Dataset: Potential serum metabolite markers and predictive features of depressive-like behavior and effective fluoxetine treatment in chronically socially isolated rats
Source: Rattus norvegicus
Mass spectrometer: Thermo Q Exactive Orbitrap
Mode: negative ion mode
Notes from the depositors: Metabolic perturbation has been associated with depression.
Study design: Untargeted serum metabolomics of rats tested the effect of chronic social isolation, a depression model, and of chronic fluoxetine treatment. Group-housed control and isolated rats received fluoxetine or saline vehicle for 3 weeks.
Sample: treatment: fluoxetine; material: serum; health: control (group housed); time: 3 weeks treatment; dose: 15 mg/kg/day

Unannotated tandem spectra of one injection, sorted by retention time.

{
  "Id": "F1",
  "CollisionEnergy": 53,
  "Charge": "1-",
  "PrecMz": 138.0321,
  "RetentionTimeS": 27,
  "peaks": [[58.778, 804], [61.445, 781], [62.799, 847], [65.190, 872], [81.284, 833], [86.328, 1000], [97.850, 986]]
}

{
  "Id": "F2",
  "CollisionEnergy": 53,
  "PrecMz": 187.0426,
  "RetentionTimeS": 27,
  "peaks": [[66.939, 570], [91.974, 824], [115.022, 993], [121.068, 624], [141.962, 646], [187.043, 1000]]
}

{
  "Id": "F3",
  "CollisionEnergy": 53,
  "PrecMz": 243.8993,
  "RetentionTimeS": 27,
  "peaks": [[61.988, 855], [90.124, 334], [97.066, 385], [99.927, 1000]]
}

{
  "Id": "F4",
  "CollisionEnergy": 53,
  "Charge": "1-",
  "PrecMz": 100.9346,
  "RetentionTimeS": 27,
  "peaks": [[51.559, 751], [54.378, 733], [54.490, 723], [58.648, 801], [59.277, 965], [65.092, 888], [66.193, 878], [77.608, 864], [83.714, 818], [85.878, 1000]]
}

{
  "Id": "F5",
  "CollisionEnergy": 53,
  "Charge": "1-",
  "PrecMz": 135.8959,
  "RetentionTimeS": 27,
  "peaks": [[100.927, 806], [118.102, 743], [128.097, 602], [135.896, 1000]]
}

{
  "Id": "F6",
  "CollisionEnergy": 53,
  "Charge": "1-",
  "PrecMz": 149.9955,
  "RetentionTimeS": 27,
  "peaks": [[58.810, 667], [91.975, 1000], [94.387, 574], [119.055, 622]]
}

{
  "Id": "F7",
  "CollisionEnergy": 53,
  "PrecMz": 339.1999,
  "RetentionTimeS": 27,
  "peaks": [[57.068, 563], [80.098, 681], [89.070, 567], [183.014, 1000], [290.116, 708], [292.156, 676], [339.199, 987]]
}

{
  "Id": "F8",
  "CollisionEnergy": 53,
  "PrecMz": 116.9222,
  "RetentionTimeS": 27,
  "peaks": [[51.499, 61], [71.624, 75], [75.000, 91], [99.927, 1000]]
}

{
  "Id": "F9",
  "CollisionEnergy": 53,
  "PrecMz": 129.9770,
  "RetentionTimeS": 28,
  "peaks": [[50.512, 883], [54.810, 749], [61.223, 890], [61.988, 904], [65.261, 876], [91.973, 987], [111.843, 1000]]
}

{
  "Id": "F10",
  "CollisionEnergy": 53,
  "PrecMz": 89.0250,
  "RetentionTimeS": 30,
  "peaks": [[71.014, 28], [76.102, 10], [81.914, 10], [87.009, 20], [89.025, 1000]]
}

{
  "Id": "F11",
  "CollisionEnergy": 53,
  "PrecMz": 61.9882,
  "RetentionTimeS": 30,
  "peaks": [[61.988, 1000]]
}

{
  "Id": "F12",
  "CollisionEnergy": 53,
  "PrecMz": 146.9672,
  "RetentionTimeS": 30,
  "peaks": [[61.988, 1000]]
}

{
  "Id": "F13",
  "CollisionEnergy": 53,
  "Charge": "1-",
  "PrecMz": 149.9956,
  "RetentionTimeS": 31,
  "peaks": [[52.214, 327], [59.252, 265], [82.537, 281], [87.799, 293], [106.006, 395], [109.175, 340], [136.193, 306], [149.996, 1000]]
}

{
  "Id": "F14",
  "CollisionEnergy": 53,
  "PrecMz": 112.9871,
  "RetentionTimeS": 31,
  "peaks": [[68.996, 1000], [69.042, 158], [110.059, 182], [112.987, 166]]
}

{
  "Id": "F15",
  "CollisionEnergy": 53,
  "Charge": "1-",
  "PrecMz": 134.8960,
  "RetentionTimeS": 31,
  "peaks": [[84.937, 119], [99.927, 461], [133.042, 120], [134.896, 1000]]
}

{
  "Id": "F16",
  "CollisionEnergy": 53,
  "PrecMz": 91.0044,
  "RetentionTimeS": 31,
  "peaks": [[52.644, 842], [53.269, 707], [67.666, 836], [68.347, 928], [84.983, 1000]]
}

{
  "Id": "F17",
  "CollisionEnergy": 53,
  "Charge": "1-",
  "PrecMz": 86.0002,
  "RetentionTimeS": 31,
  "peaks": [[61.930, 235], [63.802, 299], [78.306, 272], [86.000, 1000]]
}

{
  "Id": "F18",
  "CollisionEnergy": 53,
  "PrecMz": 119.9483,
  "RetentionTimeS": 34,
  "peaks": [[50.073, 42], [61.988, 1000], [93.924, 49], [106.868, 50]]
}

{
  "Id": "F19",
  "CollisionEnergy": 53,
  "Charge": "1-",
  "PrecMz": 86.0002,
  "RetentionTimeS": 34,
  "peaks": [[82.744, 1000]]
}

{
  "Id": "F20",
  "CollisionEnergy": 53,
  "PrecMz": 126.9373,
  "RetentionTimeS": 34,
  "peaks": [[54.400, 181], [57.476, 196], [61.460, 200], [70.686, 194], [70.896, 200], [82.947, 1000], [83.157, 219], [87.024, 200]]
}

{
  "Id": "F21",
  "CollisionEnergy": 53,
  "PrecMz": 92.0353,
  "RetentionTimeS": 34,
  "peaks": [[50.070, 290], [55.022, 297], [60.944, 312], [62.020, 340], [92.035, 1000]]
}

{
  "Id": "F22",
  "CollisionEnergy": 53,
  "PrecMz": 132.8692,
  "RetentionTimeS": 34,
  "peaks": [[50.571, 182], [53.239, 190], [54.169, 215], [56.843, 191], [60.391, 241], [72.766, 219], [82.724, 227], [88.163, 241], [131.008, 245], [132.869, 1000]]
}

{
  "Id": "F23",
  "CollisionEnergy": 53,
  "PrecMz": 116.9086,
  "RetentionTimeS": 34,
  "peaks": [[73.029, 91], [99.927, 1000], [112.953, 88]]
}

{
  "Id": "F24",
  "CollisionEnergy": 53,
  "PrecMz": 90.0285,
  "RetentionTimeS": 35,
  "peaks": [[50.034, 321], [61.115, 327], [71.409, 354], [79.706, 380], [90.028, 1000]]
}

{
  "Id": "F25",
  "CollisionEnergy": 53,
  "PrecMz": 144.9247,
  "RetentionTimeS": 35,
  "peaks": [[64.009, 658], [81.498, 803], [91.973, 1000], [111.054, 846]]
}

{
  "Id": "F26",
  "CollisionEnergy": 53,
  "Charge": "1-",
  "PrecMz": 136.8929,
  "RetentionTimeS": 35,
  "peaks": [[50.973, 225], [60.943, 244], [83.046, 302], [93.035, 374], [93.131, 360], [98.068, 285], [99.927, 401], [136.893, 1000]]
}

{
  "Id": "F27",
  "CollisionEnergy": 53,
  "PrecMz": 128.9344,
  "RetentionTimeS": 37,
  "peaks": [[51.454, 776], [61.019, 789], [75.133, 946], [87.045, 913], [93.825, 833], [95.157, 788], [100.184, 899], [101.228, 877], [116.351, 856], [118.919, 1000]]
}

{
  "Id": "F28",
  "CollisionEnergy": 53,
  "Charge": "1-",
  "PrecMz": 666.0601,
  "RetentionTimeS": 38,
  "peaks": [[65.999, 82], [91.974, 249], [99.927, 405], [106.997, 71], [120.011, 91], [148.057, 76], [168.048, 88], [184.041, 447], [221.061, 80], [666.058, 1000]]
}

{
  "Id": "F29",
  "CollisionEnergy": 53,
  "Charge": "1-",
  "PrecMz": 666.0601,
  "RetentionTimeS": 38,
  "peaks": [[75.910, 283], [79.976, 235], [95.974, 268], [99.927, 745], [155.090, 263], [184.041, 1000], [185.045, 394], [185.124, 284]]
}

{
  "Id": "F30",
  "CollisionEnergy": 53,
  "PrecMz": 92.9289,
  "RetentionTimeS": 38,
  "peaks": [[65.015, 844], [74.980, 549], [92.929, 1000]]
}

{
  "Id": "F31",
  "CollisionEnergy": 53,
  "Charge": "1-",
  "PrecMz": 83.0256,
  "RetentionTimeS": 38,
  "peaks": [[67.912, 502], [73.989, 450], [76.069, 410], [83.026, 1000]]
}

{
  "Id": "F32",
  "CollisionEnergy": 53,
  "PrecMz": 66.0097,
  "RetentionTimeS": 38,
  "peaks": [[51.370, 49], [57.128, 49], [66.010, 1000]]
}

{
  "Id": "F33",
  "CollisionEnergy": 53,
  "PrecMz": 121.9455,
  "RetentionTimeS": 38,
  "peaks": [[52.852, 102], [61.988, 1000], [67.212, 107], [70.760, 110], [74.268, 121], [90.117, 116], [117.867, 129]]
}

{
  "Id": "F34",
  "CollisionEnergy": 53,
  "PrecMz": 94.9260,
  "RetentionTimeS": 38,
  "peaks": [[67.864, 905], [87.086, 957], [93.192, 1000]]
}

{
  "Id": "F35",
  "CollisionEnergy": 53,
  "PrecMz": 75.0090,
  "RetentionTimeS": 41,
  "peaks": [[54.562, 275], [63.620, 333], [75.009, 1000]]
}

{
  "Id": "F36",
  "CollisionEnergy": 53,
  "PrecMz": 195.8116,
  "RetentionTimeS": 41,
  "peaks": [[64.063, 277], [91.974, 1000], [160.843, 814], [195.813, 331]]
}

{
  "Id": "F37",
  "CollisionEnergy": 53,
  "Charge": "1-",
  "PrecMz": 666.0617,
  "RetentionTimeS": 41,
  "peaks": [[52.047, 359], [91.974, 567], [96.005, 422], [99.927, 520], [184.042, 1000], [199.049, 426]]
}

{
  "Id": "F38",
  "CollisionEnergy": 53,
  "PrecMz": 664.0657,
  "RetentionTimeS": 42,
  "peaks": [[70.958, 329], [91.973, 1000], [134.176, 326], [144.006, 335], [241.210, 281], [242.231, 311], [341.193, 333], [498.322, 312], [654.668, 341], [664.062, 656]]
}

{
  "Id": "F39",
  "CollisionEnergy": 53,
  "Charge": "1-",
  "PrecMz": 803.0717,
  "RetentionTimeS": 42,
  "peaks": [[56.181, 341], [64.781, 364], [91.972, 1000], [91.978, 789], [245.475, 458], [260.683, 417]]
}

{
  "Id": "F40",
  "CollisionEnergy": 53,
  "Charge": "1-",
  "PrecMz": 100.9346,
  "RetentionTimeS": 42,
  "peaks": [[52.722, 404], [79.322, 399], [91.972, 1000], [91.978, 799]]
}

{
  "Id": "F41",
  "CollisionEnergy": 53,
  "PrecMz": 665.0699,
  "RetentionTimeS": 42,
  "peaks": [[239.165, 958], [313.334, 926], [356.705, 956], [611.585, 1000]]
}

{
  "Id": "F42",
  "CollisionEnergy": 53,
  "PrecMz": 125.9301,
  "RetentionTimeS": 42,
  "peaks": [[58.384, 667], [59.419, 745], [71.374, 1000], [82.924, 788], [92.055, 812], [115.406, 917]]
}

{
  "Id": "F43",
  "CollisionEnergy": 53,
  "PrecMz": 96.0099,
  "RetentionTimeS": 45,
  "peaks": [[50.003, 505], [57.564, 335], [68.014, 1000], [96.010, 506]]
}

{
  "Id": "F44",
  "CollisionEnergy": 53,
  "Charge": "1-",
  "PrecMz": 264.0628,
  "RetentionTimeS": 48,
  "peaks": [[57.004, 786], [63.028, 701], [80.899, 981], [91.972, 958], [91.977, 978], [111.945, 991], [162.000, 963], [220.904, 1000], [249.206, 919]]
}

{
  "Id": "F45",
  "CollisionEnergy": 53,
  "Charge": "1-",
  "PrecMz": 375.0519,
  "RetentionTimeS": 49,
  "peaks": [[73.009, 68], [79.958, 214], [80.966, 40], [95.953, 116], [96.961, 124], [121.011, 172], [141.017, 61], [161.023, 1000], [213.023, 42], [375.052, 433]]
}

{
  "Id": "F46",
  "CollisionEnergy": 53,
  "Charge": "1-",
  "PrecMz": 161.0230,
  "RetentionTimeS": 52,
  "peaks": [[50.812, 366], [54.396, 328], [64.202, 365], [69.306, 328], [74.012, 759], [80.788, 383], [91.746, 416], [91.975, 1000], [96.424, 444], [133.601, 448]]
}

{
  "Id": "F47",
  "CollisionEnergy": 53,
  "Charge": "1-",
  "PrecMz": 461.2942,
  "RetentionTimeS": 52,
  "peaks": [[79.958, 230], [95.953, 121], [96.961, 1000], [381.338, 32], [461.295, 315]]
}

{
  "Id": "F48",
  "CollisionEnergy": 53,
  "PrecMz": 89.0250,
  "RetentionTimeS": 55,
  "peaks": [[71.014, 28], [73.304, 15], [87.009, 23], [89.025, 1000]]
}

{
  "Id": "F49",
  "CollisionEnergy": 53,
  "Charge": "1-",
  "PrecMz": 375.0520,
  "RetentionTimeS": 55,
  "peaks": [[91.972, 847], [126.025, 751], [148.146, 793], [161.024, 1000], [336.698, 809]]
}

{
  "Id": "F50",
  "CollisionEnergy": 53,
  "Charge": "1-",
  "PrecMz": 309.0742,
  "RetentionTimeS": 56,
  "peaks": [[55.055, 67], [79.958, 115], [91.973, 91], [96.961, 256], [121.011, 165], [161.023, 1000], [298.079, 84]]
}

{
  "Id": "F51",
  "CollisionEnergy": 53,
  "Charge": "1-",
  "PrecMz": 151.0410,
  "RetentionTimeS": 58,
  "peaks": [[79.905, 542], [91.975, 906], [93.031, 628], [109.026, 763], [122.040, 666], [137.021, 1000]]
}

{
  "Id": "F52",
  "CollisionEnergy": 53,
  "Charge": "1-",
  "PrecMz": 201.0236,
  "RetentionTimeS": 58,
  "peaks": [[79.958, 381], [106.044, 262], [121.067, 1000], [201.024, 444]]
}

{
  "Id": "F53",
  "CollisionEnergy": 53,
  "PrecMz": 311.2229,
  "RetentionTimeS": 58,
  "peaks": [[79.958, 429], [119.052, 679], [133.067, 86], [183.013, 1000], [184.020, 37], [197.028, 150], [249.223, 133], [293.212, 48], [311.223, 393]]
}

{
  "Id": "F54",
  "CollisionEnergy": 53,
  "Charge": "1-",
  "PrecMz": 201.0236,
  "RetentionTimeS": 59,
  "peaks": [[79.958, 387], [80.957, 34], [106.044, 58], [107.047, 233], [121.067, 110], [122.071, 1000]]
}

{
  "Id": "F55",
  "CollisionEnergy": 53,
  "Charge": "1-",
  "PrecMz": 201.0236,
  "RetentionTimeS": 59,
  "peaks": [[79.958, 42], [81.954, 341], [106.044, 279], [121.067, 1000], [123.073, 90]]
}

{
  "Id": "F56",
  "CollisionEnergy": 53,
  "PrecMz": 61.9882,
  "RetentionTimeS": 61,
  "peaks": [[61.988, 1000]]
}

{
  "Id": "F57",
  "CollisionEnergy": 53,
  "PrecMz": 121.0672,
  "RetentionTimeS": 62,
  "peaks": [[91.972, 677], [91.977, 428], [121.067, 1000]]
}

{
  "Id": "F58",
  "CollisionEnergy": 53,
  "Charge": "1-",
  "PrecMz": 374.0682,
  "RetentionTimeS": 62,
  "peaks": [[73.009, 66], [79.958, 583], [80.966, 168], [107.977, 272], [121.011, 190], [141.017, 48], [161.023, 1000], [212.040, 98], [374.068, 527]]
}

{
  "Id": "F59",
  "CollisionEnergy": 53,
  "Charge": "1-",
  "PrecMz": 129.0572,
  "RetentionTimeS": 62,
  "peaks": [[74.899, 163], [75.983, 185], [84.944, 485], [85.030, 309], [129.057, 1000]]
}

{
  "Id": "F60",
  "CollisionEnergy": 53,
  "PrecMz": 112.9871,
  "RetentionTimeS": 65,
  "peaks": [[68.996, 1000], [91.973, 31], [112.987, 67]]
}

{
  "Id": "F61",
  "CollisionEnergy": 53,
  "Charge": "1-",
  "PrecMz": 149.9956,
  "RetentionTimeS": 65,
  "peaks": [[78.012, 274], [106.006, 714], [108.047, 227], [111.017, 231], [149.996, 1000]]
}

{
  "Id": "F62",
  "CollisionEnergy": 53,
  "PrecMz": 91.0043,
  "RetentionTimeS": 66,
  "peaks": [[83.366, 1000]]
}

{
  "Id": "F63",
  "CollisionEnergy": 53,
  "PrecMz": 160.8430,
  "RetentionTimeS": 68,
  "peaks": [[63.907, 88], [65.889, 88], [73.009, 1000], [93.015, 187], [121.011, 804], [141.017, 224]]
}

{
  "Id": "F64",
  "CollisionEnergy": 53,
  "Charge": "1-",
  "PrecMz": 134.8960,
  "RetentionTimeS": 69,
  "peaks": [[55.059, 80], [99.927, 363], [134.896, 1000]]
}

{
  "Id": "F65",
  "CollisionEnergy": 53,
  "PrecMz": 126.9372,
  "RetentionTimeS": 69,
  "peaks": [[75.838, 552], [81.559, 623], [82.947, 1000], [90.655, 616], [100.520, 565]]
}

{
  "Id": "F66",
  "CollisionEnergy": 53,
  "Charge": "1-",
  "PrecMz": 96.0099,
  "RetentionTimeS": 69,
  "peaks": [[50.003, 403], [56.275, 100], [68.014, 1000], [81.236, 107], [96.010, 362]]
}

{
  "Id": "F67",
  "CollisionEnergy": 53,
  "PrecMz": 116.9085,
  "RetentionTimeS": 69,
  "peaks": [[50.030, 92], [53.938, 109], [73.030, 155], [83.969, 102], [88.009, 101], [92.950, 116], [99.927, 1000]]
}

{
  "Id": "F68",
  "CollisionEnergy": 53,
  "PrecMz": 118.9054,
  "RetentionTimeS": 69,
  "peaks": [[62.327, 607], [70.525, 746], [79.212, 730], [91.974, 1000], [116.166, 712]]
}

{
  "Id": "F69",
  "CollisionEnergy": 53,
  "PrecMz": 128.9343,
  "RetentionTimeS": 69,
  "peaks": [[51.922, 845], [52.576, 722], [52.604, 785], [68.953, 805], [95.559, 1000]]
}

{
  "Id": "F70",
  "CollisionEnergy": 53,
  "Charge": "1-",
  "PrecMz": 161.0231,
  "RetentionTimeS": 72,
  "peaks": [[61.071, 147], [73.008, 341], [91.976, 215], [161.023, 1000]]
}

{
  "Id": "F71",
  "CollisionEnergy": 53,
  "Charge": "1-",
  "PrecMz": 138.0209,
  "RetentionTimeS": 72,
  "peaks": [[65.987, 74], [77.056, 86], [91.974, 177], [108.023, 686], [138.021, 1000]]
}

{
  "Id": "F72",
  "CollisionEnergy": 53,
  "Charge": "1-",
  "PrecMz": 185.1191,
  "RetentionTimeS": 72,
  "peaks": [[56.940, 116], [59.014, 1000], [85.105, 127], [91.975, 194]]
}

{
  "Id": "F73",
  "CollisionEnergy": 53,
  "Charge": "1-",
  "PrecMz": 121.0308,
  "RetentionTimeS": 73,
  "peaks": [[65.467, 49], [86.537, 61], [91.975, 83], [96.945, 61], [97.630, 59], [121.031, 1000]]
}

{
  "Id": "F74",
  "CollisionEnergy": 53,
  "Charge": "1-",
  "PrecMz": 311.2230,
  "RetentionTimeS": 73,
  "peaks": [[64.099, 840], [68.760, 867], [70.615, 861], [81.295, 860], [98.814, 911], [109.030, 1000], [161.788, 839], [164.455, 950], [241.334, 846], [256.355, 999]]
}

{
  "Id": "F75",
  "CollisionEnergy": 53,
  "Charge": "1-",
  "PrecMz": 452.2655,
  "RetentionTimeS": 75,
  "peaks": [[61.988, 1000], [135.105, 524], [232.224, 552]]
}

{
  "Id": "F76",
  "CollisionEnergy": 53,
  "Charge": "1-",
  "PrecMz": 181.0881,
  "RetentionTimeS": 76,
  "peaks": [[69.035, 64], [86.988, 37], [100.869, 32], [137.098, 1000], [181.089, 204]]
}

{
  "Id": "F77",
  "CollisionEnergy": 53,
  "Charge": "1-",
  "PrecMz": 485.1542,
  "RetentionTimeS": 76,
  "peaks": [[53.051, 56], [60.996, 57], [61.988, 1000], [62.964, 133], [69.920, 73], [91.976, 80], [173.097, 84], [338.996, 72], [363.852, 71]]
}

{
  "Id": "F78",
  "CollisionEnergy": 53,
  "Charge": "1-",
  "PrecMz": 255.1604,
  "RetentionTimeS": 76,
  "peaks": [[60.028, 185], [77.012, 192], [91.972, 249], [91.978, 295], [193.161, 345], [209.085, 250], [243.888, 237], [252.909, 219], [255.158, 1000]]
}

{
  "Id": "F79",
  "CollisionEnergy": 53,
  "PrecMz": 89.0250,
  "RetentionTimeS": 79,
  "peaks": [[51.160, 15], [53.123, 17], [81.433, 23], [89.025, 1000]]
}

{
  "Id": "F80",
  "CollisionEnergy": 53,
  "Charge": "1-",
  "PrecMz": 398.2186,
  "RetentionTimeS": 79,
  "peaks": [[54.034, 682], [91.973, 1000], [127.084, 934], [220.799, 935]]
}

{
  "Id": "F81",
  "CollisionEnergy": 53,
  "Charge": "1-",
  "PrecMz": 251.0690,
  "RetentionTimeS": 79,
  "peaks": [[58.084, 107], [74.873, 112], [145.028, 1000], [164.821, 125], [189.018, 336], [239.303, 133]]
}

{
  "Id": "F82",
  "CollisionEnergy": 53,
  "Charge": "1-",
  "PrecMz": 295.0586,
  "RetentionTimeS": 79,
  "peaks": [[57.002, 389], [63.017, 421], [91.976, 1000], [278.772, 469]]
}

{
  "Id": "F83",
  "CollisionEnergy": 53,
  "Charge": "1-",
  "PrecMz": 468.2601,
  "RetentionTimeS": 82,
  "peaks": [[61.988, 392], [91.972, 1000], [98.106, 275], [119.959, 304]]
}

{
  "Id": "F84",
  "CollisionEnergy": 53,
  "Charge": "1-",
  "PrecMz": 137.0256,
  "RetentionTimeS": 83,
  "peaks": [[65.040, 77], [93.035, 1000], [137.026, 168]]
}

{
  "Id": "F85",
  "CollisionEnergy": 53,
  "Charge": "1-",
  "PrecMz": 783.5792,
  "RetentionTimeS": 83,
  "peaks": [[71.896, 42], [91.972, 46], [97.061, 48], [202.094, 49], [260.324, 49], [295.316, 49], [379.331, 49], [391.286, 1000], [392.289, 971], [639.859, 58]]
}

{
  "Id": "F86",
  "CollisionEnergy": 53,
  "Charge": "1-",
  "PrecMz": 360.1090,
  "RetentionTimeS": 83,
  "peaks": [[61.988, 1000], [91.976, 302], [137.980, 197], [280.794, 173]]
}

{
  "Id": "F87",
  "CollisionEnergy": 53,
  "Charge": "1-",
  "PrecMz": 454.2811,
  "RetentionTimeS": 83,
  "peaks": [[61.988, 987], [64.960, 366], [91.974, 1000], [199.072, 521], [319.201, 513], [435.162, 479]]
}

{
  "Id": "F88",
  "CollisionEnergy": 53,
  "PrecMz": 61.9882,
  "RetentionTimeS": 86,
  "peaks": [[61.988, 1000]]
}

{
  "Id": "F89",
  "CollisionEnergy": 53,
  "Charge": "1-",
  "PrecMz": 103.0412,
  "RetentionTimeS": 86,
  "peaks": [[57.034, 807], [85.030, 29], [103.041, 1000]]
}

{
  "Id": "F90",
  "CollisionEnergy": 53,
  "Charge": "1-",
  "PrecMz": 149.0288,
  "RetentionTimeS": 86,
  "peaks": [[59.894, 89], [74.940, 106], [101.025, 215], [149.029, 1000]]
}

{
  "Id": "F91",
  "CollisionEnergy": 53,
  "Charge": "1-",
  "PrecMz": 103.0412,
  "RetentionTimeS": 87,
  "peaks": [[51.265, 46], [56.242, 55], [57.034, 372], [58.038, 1000], [60.401, 48]]
}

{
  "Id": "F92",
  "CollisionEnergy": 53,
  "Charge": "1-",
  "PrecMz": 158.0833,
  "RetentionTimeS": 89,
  "peaks": [[57.975, 711], [74.025, 966], [91.974, 1000], [116.074, 586], [129.841, 515], [140.073, 878]]
}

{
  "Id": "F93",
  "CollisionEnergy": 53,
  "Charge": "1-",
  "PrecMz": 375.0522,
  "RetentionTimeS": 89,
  "peaks": [[73.009, 65], [79.958, 206], [80.966, 31], [95.953, 117], [96.961, 129], [121.011, 186], [141.017, 50], [161.023, 1000], [213.024, 39], [375.052, 409]]
}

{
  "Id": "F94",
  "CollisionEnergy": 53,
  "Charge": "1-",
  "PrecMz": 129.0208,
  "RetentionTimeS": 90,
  "peaks": [[57.034, 46], [85.030, 1000], [91.977, 48], [101.025, 372], [129.021, 477]]
}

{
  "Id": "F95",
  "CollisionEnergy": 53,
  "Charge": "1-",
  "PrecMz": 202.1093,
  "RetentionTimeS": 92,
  "peaks": [[79.958, 422], [80.957, 35], [106.044, 64], [107.047, 244], [121.067, 93], [122.071, 1000]]
}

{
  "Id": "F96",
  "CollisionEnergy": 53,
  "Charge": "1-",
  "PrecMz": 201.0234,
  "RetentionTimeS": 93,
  "peaks": [[79.958, 372], [106.044, 250], [121.067, 1000], [201.024, 472]]
}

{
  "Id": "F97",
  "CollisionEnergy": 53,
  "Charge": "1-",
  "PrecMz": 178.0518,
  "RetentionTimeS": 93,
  "peaks": [[132.047, 34], [134.062, 946], [178.052, 1000]]
}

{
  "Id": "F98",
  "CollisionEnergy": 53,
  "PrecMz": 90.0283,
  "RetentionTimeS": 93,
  "peaks": [[72.017, 28], [88.013, 22], [90.028, 1000]]
}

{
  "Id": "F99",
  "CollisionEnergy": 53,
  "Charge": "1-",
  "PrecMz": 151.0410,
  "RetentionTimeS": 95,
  "peaks": [[91.973, 949], [93.031, 513], [108.022, 375], [109.026, 676], [137.021, 1000]]
}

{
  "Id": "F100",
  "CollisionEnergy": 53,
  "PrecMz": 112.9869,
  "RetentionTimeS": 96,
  "peaks": [[68.996, 1000], [112.987, 37]]
}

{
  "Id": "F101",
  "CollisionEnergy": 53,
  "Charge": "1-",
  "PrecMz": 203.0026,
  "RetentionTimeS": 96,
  "peaks": [[79.958, 323], [87.009, 38], [108.023, 1000], [121.068, 39], [123.047, 369], [203.003, 236]]
}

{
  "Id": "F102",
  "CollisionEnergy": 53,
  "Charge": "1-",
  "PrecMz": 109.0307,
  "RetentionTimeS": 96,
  "peaks": [[63.913, 16], [91.019, 75], [91.973, 53], [91.979, 33], [109.031, 1000]]
}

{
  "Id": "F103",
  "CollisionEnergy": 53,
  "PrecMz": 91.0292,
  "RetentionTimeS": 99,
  "peaks": [[55.598, 18], [55.671, 16], [81.606, 18], [84.829, 20], [89.013, 21], [91.029, 1000]]
}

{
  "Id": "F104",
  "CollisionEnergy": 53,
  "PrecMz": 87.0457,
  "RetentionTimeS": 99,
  "peaks": [[69.035, 86], [87.046, 1000]]
}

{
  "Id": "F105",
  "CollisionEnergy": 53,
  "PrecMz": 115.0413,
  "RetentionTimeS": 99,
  "peaks": [[50.234, 121], [54.023, 113], [55.471, 135], [66.630, 115], [72.557, 123], [87.587, 127], [91.973, 138], [107.798, 153], [115.042, 1000]]
}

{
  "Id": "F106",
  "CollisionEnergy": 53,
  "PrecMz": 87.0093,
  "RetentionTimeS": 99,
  "peaks": [[69.035, 1000], [87.009, 427]]
}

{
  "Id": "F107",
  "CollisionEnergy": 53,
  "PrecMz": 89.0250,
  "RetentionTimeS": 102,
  "peaks": [[71.014, 22], [87.009, 19], [89.025, 1000]]
}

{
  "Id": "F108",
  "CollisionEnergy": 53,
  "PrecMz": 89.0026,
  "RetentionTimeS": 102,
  "peaks": [[71.014, 1000], [87.009, 666]]
}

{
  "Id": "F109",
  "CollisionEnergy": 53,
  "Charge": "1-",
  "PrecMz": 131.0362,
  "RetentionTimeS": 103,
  "peaks": [[53.997, 652], [77.459, 830], [79.517, 818], [81.957, 822], [108.252, 1000]]
}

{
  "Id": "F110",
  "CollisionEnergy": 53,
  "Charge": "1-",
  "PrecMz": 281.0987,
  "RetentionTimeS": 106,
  "peaks": [[61.988, 476], [66.035, 1000], [195.115, 312], [237.126, 96], [278.168, 65]]
}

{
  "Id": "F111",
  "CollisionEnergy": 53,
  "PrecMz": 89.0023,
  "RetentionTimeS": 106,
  "peaks": [[71.014, 1000], [87.009, 643]]
}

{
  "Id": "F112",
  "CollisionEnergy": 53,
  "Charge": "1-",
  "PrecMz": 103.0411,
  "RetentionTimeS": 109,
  "peaks": [[57.034, 784], [59.014, 537], [73.030, 348], [94.996, 73], [103.041, 1000]]
}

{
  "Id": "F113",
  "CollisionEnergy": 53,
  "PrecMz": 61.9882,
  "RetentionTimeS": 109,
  "peaks": [[61.988, 1000]]
}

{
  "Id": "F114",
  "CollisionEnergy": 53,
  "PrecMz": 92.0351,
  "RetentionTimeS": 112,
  "peaks": [[54.453, 149], [60.496, 151], [66.942, 139], [71.128, 151], [75.380, 180], [78.252, 174], [80.543, 146], [85.466, 143], [88.151, 148], [92.035, 1000]]
}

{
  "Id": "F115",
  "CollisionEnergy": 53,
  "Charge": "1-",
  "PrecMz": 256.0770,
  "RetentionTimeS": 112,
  "peaks": [[83.950, 440], [91.975, 902], [95.953, 855], [96.909, 574], [132.047, 1000], [176.036, 580], [190.039, 532]]
}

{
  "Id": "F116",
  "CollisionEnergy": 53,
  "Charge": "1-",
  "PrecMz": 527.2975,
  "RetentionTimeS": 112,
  "peaks": [[61.988, 1000], [98.225, 62], [123.271, 58], [127.288, 63], [132.089, 63], [165.644, 66], [227.639, 79], [263.707, 64]]
}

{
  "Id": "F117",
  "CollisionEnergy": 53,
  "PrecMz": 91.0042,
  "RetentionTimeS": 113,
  "peaks": [[73.018, 1000], [82.143, 995], [82.667, 950], [89.347, 895]]
}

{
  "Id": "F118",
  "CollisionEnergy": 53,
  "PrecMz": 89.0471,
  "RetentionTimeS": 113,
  "peaks": [[71.014, 1000], [87.009, 712]]
}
